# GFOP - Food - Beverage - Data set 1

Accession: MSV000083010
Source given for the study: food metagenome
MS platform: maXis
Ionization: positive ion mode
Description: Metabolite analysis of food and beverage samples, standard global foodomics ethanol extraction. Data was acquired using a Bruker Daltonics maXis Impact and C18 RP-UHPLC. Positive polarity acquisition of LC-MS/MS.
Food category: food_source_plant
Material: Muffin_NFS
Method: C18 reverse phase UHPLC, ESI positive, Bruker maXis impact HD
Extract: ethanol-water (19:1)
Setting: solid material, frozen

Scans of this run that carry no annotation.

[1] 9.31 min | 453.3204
```text
341.2404 [0.06]
341.3026 [0.17]
359.2531 [0.08]
451.2267 [0.05]
453.3211 [1.00]
```

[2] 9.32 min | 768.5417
```text
184.0741 [0.09]
272.2597 [0.22]
316.2435 [0.07]
334.2549 [0.07]
534.4891 [0.13]
552.5013 [0.09]
570.4656 [0.15]
588.4771 [1.00]
589.4795 [0.39]
590.4788 [0.33]
591.4838 [0.09]
606.4869 [0.30]
607.4930 [0.13]
608.4890 [0.14]
```

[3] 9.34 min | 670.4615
```text
337.2715 [0.04]
389.2461 [0.04]
447.3025 [0.04]
667.4003 [0.07]
668.4185 [0.03]
670.4568 [1.00]
```

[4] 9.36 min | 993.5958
```text
261.2217 [0.15]
263.2378 [0.09]
335.2587 [0.07]
337.2751 [1.00]
338.2771 [0.20]
353.2692 [0.13]
389.2472 [0.72]
390.2516 [0.18]
391.2443 [0.23]
615.5024 [0.11]
651.4757 [0.50]
652.4813 [0.20]
653.4766 [0.23]
654.4786 [0.07]
```

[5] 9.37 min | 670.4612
```text
109.1019 [0.04]
243.2119 [0.05]
335.2620 [0.05]
337.2704 [0.22]
389.2492 [0.10]
390.2461 [0.05]
651.4805 [0.08]
652.4844 [0.04]
667.3899 [0.05]
668.4163 [0.05]
670.4576 [1.00]
```

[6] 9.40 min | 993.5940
```text
261.2201 [0.13]
263.2383 [0.11]
335.2603 [0.09]
337.2751 [1.00]
338.2804 [0.22]
339.2859 [0.12]
353.2676 [0.11]
389.2481 [0.82]
390.2510 [0.20]
391.2448 [0.29]
615.5014 [0.11]
651.4756 [0.46]
652.4806 [0.20]
653.4812 [0.15]
```

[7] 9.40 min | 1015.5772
```text
337.2762 [0.05]
390.2594 [0.02]
391.2437 [0.04]
653.4737 [0.02]
683.3611 [0.02]
955.5993 [0.04]
956.5876 [0.03]
979.5986 [0.18]
980.6051 [0.11]
981.6086 [0.03]
1013.5636 [0.02]
1015.5745 [1.00]
```

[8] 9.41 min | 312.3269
```text
88.0776 [0.12]
312.3268 [1.00]
```

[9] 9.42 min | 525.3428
```text
95.0867 [0.02]
124.1127 [0.03]
185.0422 [0.06]
244.1564 [0.03]
339.3030 [0.03]
341.3060 [0.12]
342.3106 [0.03]
381.3292 [0.02]
382.3366 [0.02]
508.4048 [0.02]
522.5985 [0.15]
523.6005 [0.04]
525.3407 [1.00]
```

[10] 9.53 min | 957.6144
```text
261.2217 [0.09]
279.2321 [0.17]
335.2595 [0.07]
337.2749 [1.00]
338.2778 [0.23]
353.2698 [0.49]
354.2717 [0.11]
615.5004 [0.46]
616.5062 [0.20]
633.5073 [0.07]
759.5447 [0.05]
777.5541 [0.08]
778.5623 [0.06]
955.5981 [0.23]
```

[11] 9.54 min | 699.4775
```text
184.0734 [0.06]
505.3286 [0.03]
699.4769 [1.00]
```

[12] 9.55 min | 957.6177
```text
229.1436 [0.04]
261.2233 [0.08]
263.2377 [0.07]
279.2321 [0.16]
335.2602 [0.08]
337.2751 [1.00]
338.2786 [0.27]
353.2708 [0.50]
354.2736 [0.11]
615.4999 [0.39]
616.5016 [0.18]
633.5126 [0.08]
777.5529 [0.10]
955.5938 [0.06]
```
